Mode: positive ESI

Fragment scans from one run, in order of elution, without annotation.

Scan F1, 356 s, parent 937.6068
mass/charge    Height
133.084        1
163.026        1
184.137        1
206.166        1
213.124        1
229.119        1
282.275        1
307.263        2
325.320        3
326.324        2
394.324        2
488.244        1
593.307        1
595.262        1
595.336        1
595.383        1
639.351        1
726.330        1
823.506        1
823.577        1
824.514        1
840.557        1
933.646        4
934.549        1
934.665        2
935.565        1
935.695        1
937.607        100

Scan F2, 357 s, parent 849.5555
mass/charge    Height
133.081        1
184.074        2
307.263        1
308.269        1
325.321        5
326.323        1
551.311        3
636.415        1
639.366        1
641.337        1
666.425        1
666.919        1
668.410        1
735.434        1
736.433        1
751.512        1
780.442        1
801.510        1
812.612        1
818.982        1
828.544        1
845.515        2
845.598        3
846.527        2
846.598        1
847.530        2
847.600        1
849.555        100

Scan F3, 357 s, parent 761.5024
mass/charge    Height
89.062         2
227.127        1
277.193        1
298.181        1
307.261        2
308.265        1
309.163        1
325.278        1
325.325        4
326.321        1
338.742        1
342.194        1
463.246        1
499.358        1
538.678        1
578.368        2
591.333        2
613.354        1
647.384        2
648.388        1
657.430        1
723.535        1
757.545        2
758.520        1
758.935        2
759.432        3
759.502        3
761.502        100

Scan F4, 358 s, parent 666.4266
mass/charge    Height
89.059         32
111.123        8
133.084        60
175.098        14
175.145        9
177.113        24
190.120        9
221.141        9
251.084        10
265.171        14
266.167        8
287.177        8
288.177        9
289.161        10
301.272        11
304.915        10
307.260        17
362.219        8
380.255        9
384.235        9
419.182        8
421.217        11
523.303        8
655.426        20
663.419        20
663.479        8
663.937        100
664.446        61

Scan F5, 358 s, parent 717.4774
mass/charge    Height
89.059         4
127.112        2
133.083        6
167.182        2
177.111        4
227.199        3
245.108        2
254.151        2
272.120        2
282.244        2
296.188        2
313.277        2
313.743        2
316.220        3
316.717        2
320.174        2
389.239        2
421.221        2
513.319        3
527.344        2
603.350        2
604.364        4
619.449        4
713.504        2
714.393        2
714.435        2
715.435        5
717.475        100

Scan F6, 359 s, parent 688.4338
mass/charge    Height
80.054         2
83.077         3
85.101         3
89.061         8
102.069        2
133.084        10
177.111        4
184.069        2
199.103        4
199.124        2
221.138        10
265.167        2
271.153        3
283.178        3
298.178        2
345.195        3
391.254        2
419.271        2
485.311        2
604.855        2
651.398        2
655.448        2
677.446        3
685.426        7
685.952        16
686.364        2
686.444        12
688.430        100

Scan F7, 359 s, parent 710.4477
mass/charge    Height
89.058         12
99.116         7
113.131        6
133.083        18
135.114        5
155.103        4
177.111        14
189.119        6
221.140        5
227.200        15
251.081        5
255.156        4
289.181        4
301.274        5
307.264        5
322.198        4
325.325        12
345.312        4
450.293        4
539.709        5
542.324        9
553.386        4
677.435        10
701.158        4
707.434        23
707.959        22
708.464        26
710.443        100

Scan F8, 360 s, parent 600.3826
mass/charge    Height
85.103         5
87.041         3
89.061         6
113.134        4
133.084        14
144.075        3
155.097        3
166.089        3
175.096        2
177.111        10
199.129        7
221.133        2
221.160        2
243.148        2
265.160        3
285.189        2
316.223        3
320.180        2
433.204        2
505.301        3
567.358        3
589.378        2
589.892        3
597.370        10
597.897        17
598.404        12
598.693        5
600.378        100

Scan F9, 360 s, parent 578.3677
mass/charge    Height
85.100         4
87.045         4
89.059         5
102.068        3
113.133        2
133.086        6
144.079        2
146.097        3
155.096        4
164.110        2
166.088        3
168.102        2
177.113        10
199.125        2
210.116        3
221.135        8
228.207        2
243.151        2
265.167        3
483.276        4
494.300        2
545.355        2
567.375        7
567.870        3
575.347        7
575.875        8
576.389        9
578.362        100

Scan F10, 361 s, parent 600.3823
mass/charge    Height
85.102         3
89.059         5
97.099         1
133.085        10
155.097        2
177.112        7
188.101        3
210.117        2
221.136        5
227.131        2
227.200        5
239.145        1
243.149        1
254.141        2
257.246        2
265.162        3
287.179        2
298.165        1
321.131        2
333.185        2
589.387        5
589.891        3
590.393        2
596.872        1
597.371        3
597.890        7
598.399        10
600.377        100

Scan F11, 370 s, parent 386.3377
mass/charge    Height
85.063         1
88.075         3
89.058         1
105.099        2
109.098        1
113.070        7
114.054        8
130.096        5
131.081        42
132.087        3
148.107        3
205.193        1
282.278        67
283.285        13
308.156        1
326.307        7
327.304        1
330.711        1
343.332        100
344.336        18
368.289        1
368.331        7
369.313        16
384.272        1
386.337        99

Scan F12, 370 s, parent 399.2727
mass/charge    Height
115.089        1
119.085        1
141.102        1
142.096        1
143.079        1
160.105        1
239.142        1
282.278        15
283.265        4
284.271        1
296.297        1
352.327        1
354.347        1
370.341        1
380.323        1
397.179        1
397.294        6
397.345        5
399.270        100

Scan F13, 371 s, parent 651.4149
mass/charge    Height
89.060         4
97.101         1
99.116         1
102.069        2
113.133        1
133.085        9
155.098        3
159.111        1
177.113        6
199.127        3
221.133        2
232.133        1
243.152        5
254.131        1
265.162        3
276.150        1
287.177        2
290.227        2
309.192        3
315.290        1
320.185        2
443.278        1
550.316        1
640.414        2
648.416        5
648.935        13
649.445        37
651.412        100

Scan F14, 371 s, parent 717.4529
mass/charge    Height
87.047         1
89.060         5
99.114         2
102.070        2
133.084        5
134.091        2
144.079        1
155.095        2
177.113        5
209.136        1
221.138        5
227.127        2
265.160        2
310.190        1
315.285        2
377.217        2
455.370        4
456.382        1
684.438        2
684.956        1
700.402        1
706.462        3
707.467        2
713.472        1
714.443        2
714.975        22
715.471        17
717.451        100

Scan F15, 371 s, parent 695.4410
mass/charge    Height
85.101         2
89.059         4
102.066        2
117.092        2
127.150        1
133.084        8
166.087        2
177.111        7
199.124        1
207.057        1
221.138        5
222.153        1
243.156        2
265.172        1
271.258        1
301.222        1
315.291        1
366.143        1
535.327        1
662.938        1
663.453        1
684.446        2
684.942        2
692.429        4
692.749        1
692.956        14
693.472        40
695.439        100

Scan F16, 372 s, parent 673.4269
mass/charge    Height
80.057         1
85.098         1
89.059         6
127.147        1
133.085        8
134.086        1
155.096        2
177.112        6
199.127        4
221.142        3
223.153        1
265.160        2
276.154        1
277.092        1
287.177        2
289.164        1
309.198        1
315.286        1
351.044        1
441.266        1
479.268        2
571.333        1
662.432        2
662.935        2
670.420        6
670.944        19
671.445        12
673.423        100

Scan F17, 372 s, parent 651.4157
mass/charge    Height
80.054         1
85.100         2
87.041         1
89.061         5
111.117        1
113.133        1
133.084        8
166.089        1
177.111        5
199.127        2
219.127        1
221.139        4
243.149        1
255.124        1
265.169        1
276.153        1
290.232        1
301.225        1
309.197        1
320.180        1
640.420        2
640.918        2
641.421        1
648.354        1
648.403        5
648.931        10
649.442        26
651.411        100

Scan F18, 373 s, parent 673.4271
mass/charge    Height
85.100         2
87.043         1
89.058         5
111.070        1
121.094        1
131.070        1
133.086        6
166.090        1
177.111        6
189.042        1
199.124        2
210.115        1
219.120        1
221.138        5
265.167        2
276.153        1
350.745        1
371.223        1
479.292        1
629.398        1
640.406        1
662.434        2
662.935        2
670.418        4
670.942        13
671.451        12
673.424        100

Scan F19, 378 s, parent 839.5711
mass/charge    Height
652.536        1
835.537        1
835.619        1
835.645        1
836.617        1
837.554        4
839.571        100

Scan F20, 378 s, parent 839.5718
mass/charge    Height
835.618        2
836.620        2
837.557        3
839.571        100

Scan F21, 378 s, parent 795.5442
mass/charge    Height
90.063         1
791.497        1
791.606        2
792.583        1
793.526        5
795.545        100

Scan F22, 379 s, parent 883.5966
mass/charge    Height
133.085        1
407.327        1
879.588        1
879.646        2
880.647        1
881.575        1
883.597        100

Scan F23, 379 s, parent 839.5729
mass/charge    Height
835.618        1
836.643        1
837.516        1
837.557        2
839.570        100

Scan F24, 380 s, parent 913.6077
mass/charge    Height
909.647        2
910.651        1
911.640        1
913.607        100

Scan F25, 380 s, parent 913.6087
mass/charge    Height
892.626        1
909.651        2
910.647        1
913.607        100

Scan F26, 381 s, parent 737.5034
mass/charge    Height
734.552        1
737.502        100

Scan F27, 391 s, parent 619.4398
mass/charge    Height
540.005        1
619.439        100

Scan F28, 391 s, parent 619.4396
mass/charge    Height
540.007        1
619.439        100

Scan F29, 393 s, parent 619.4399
mass/charge    Height
540.007        1
619.440        100

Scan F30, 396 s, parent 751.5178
mass/charge    Height
748.571        1
751.518        100

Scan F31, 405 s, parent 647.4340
mass/charge    Height
97.103         1
111.119        1
119.087        1
164.995        1
191.146        1
221.194        1
239.075        2
255.227        1
256.223        2
269.167        1
271.305        1
283.241        1
355.272        1
355.335        1
361.220        1
391.301        4
418.321        1
419.228        2
420.236        1
463.266        1
464.330        1
465.834        1
609.344        1
644.398        4
644.442        2
645.372        1
645.437        3
647.432        100

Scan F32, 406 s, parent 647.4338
mass/charge    Height
83.049         1
86.107         1
133.095        1
176.099        1
207.082        1
237.154        2
242.155        1
245.109        1
269.222        2
270.313        2
283.256        1
301.837        1
326.310        1
340.211        2
360.262        1
369.320        2
391.298        2
409.263        2
419.229        2
423.326        1
434.291        1
458.329        2
479.768        1
585.414        1
589.857        1
645.416        3
645.453        2
647.433        100

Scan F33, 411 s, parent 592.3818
mass/charge    Height
89.059         4
123.117        2
133.087        8
144.073        2
147.115        2
164.105        2
177.112        3
197.221        2
241.286        2
265.172        3
266.173        2
276.155        2
282.286        2
283.285        2
292.224        2
295.244        2
368.326        1
377.213        2
531.384        2
559.373        3
569.468        2
571.810        2
582.901        2
589.429        48
589.867        5
590.433        20
590.519        6
592.381        100

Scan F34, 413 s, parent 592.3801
mass/charge    Height
89.058         5
99.120         1
131.063        2
133.088        4
149.136        1
177.112        2
188.100        2
197.105        1
197.227        1
282.291        2
285.282        2
286.285        2
294.737        1
310.314        2
339.260        1
411.361        3
412.360        1
483.279        2
559.366        2
577.445        1
581.387        4
581.885        2
589.429        57
589.896        5
590.431        22
590.518        3
590.608        1
592.381        100

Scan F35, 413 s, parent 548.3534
mass/charge    Height
85.102         1
87.043         1
89.057         4
99.118         1
133.084        5
141.167        1
144.077        3
177.112        2
188.102        1
199.123        3
210.114        1
221.138        2
254.142        1
285.280        1
308.226        1
349.188        1
352.759        1
377.216        1
393.348        1
394.344        1
537.367        3
537.861        3
545.350        6
545.400        26
545.847        2
545.894        1
546.401        10
548.354        100

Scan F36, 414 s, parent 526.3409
mass/charge    Height
85.103         1
89.059         3
102.068        1
133.085        6
155.097        1
166.090        2
168.105        1
177.111        5
188.105        1
199.125        2
210.113        1
221.138        2
276.152        1
298.175        1
308.223        1
310.313        2
352.250        1
371.362        2
417.238        2
417.746        1
515.349        3
515.851        2
523.332        5
523.832        3
523.870        2
524.359        2
524.438        1
526.340        100

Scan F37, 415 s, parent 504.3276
mass/charge    Height
85.103         1
89.058         5
97.102         1
99.120         1
124.080        1
133.085        4
144.077        1
155.100        1
166.089        2
177.111        2
188.102        1
210.119        1
221.140        1
232.133        1
243.149        1
254.143        1
276.149        1
377.213        1
395.222        1
481.261        1
493.339        2
493.842        1
501.326        4
501.375        8
501.818        3
502.322        1
502.383        3
504.328        100

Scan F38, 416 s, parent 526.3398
mass/charge    Height
85.100         2
89.060         5
127.085        1
133.083        5
141.161        2
146.093        1
163.109        1
177.115        1
178.117        1
191.118        1
199.123        1
221.144        1
232.128        1
243.162        1
257.260        1
297.242        1
310.309        1
417.239        3
465.274        1
515.350        3
515.854        2
523.332        3
523.426        1
523.863        4
524.366        2
524.418        1
524.451        1
526.341        100

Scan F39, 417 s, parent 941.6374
mass/charge    Height
134.088        1
937.683        3
938.694        1
939.568        1
939.644        1
941.639        100

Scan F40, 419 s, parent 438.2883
mass/charge    Height
80.053         1
85.100         1
87.041         1
89.059         7
102.067        2
111.073        1
124.078        3
127.146        1
133.085        8
135.097        2
144.078        1
146.094        1
155.097        2
157.094        1
177.112        6
199.125        1
221.138        2
285.281        1
329.195        2
351.305        1
393.342        1
427.298        2
435.277        4
435.356        3
435.780        6
436.278        3
436.360        1
438.287        100

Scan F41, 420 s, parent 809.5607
mass/charge    Height
805.603        1
809.560        100

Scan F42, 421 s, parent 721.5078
mass/charge    Height
721.508        100

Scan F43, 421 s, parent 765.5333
mass/charge    Height
761.580        1
765.534        100

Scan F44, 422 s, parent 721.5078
mass/charge    Height
718.556        1
721.508        100

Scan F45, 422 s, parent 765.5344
mass/charge    Height
761.586        1
765.534        100

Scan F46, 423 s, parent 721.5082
mass/charge    Height
721.508        100

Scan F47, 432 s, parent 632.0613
mass/charge    Height
89.061         6
99.118         2
102.068        1
117.092        2
124.081        1
133.086        5
146.094        2
166.089        2
177.113        7
188.104        3
210.113        3
221.139        2
232.129        2
265.168        2
322.239        2
323.848        1
333.181        2
344.254        2
610.053        2
624.713        2
624.740        2
625.061        2
628.415        6
628.903        7
629.424        6
630.056        5
630.404        11
632.058        100

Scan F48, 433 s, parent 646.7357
mass/charge    Height
89.060         5
102.065        3
124.077        3
133.088        5
144.077        9
166.091        7
177.113        6
184.074        3
188.103        5
210.112        3
232.129        4
254.138        4
265.147        3
276.158        2
322.243        2
344.251        2
419.223        3
501.345        2
632.049        3
632.383        3
639.411        5
639.736        2
643.434        5
644.437        6
644.722        5
645.078        17
646.733        100

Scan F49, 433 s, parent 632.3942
mass/charge    Height
85.100         2
89.061         8
133.087        4
144.074        2
177.112        3
188.100        2
210.116        4
221.126        2
232.131        2
235.795        2
254.147        2
339.894        2
368.208        2
375.204        2
377.212        2
455.332        2
550.655        2
624.732        2
625.064        2
625.400        2
628.907        5
629.396        4
629.453        4
630.050        4
630.405        12
630.740        7
632.394        100

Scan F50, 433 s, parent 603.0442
mass/charge    Height
80.054         2
89.060         7
111.118        2
117.092        3
133.085        14
134.086        2
144.077        2
146.094        3
166.089        8
177.113        10
188.105        4
199.126        2
210.115        3
221.135        2
235.794        3
254.141        2
265.163        2
279.822        3
377.217        4
595.376        4
599.416        2
600.411        3
600.705        6
601.043        10
601.390        6
603.043        100

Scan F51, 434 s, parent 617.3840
mass/charge    Height
85.099         3
89.060         6
133.084        10
144.078        2
175.094        2
177.112        6
188.102        5
221.134        3
232.127        2
245.936        4
247.934        2
254.144        2
287.948        2
309.954        2
323.846        2
331.958        2
344.257        2
393.969        3
455.984        2
475.996        2
477.991        3
540.006        10
558.018        4
614.422        3
615.380        4
615.445        2
615.727        10
617.381        100
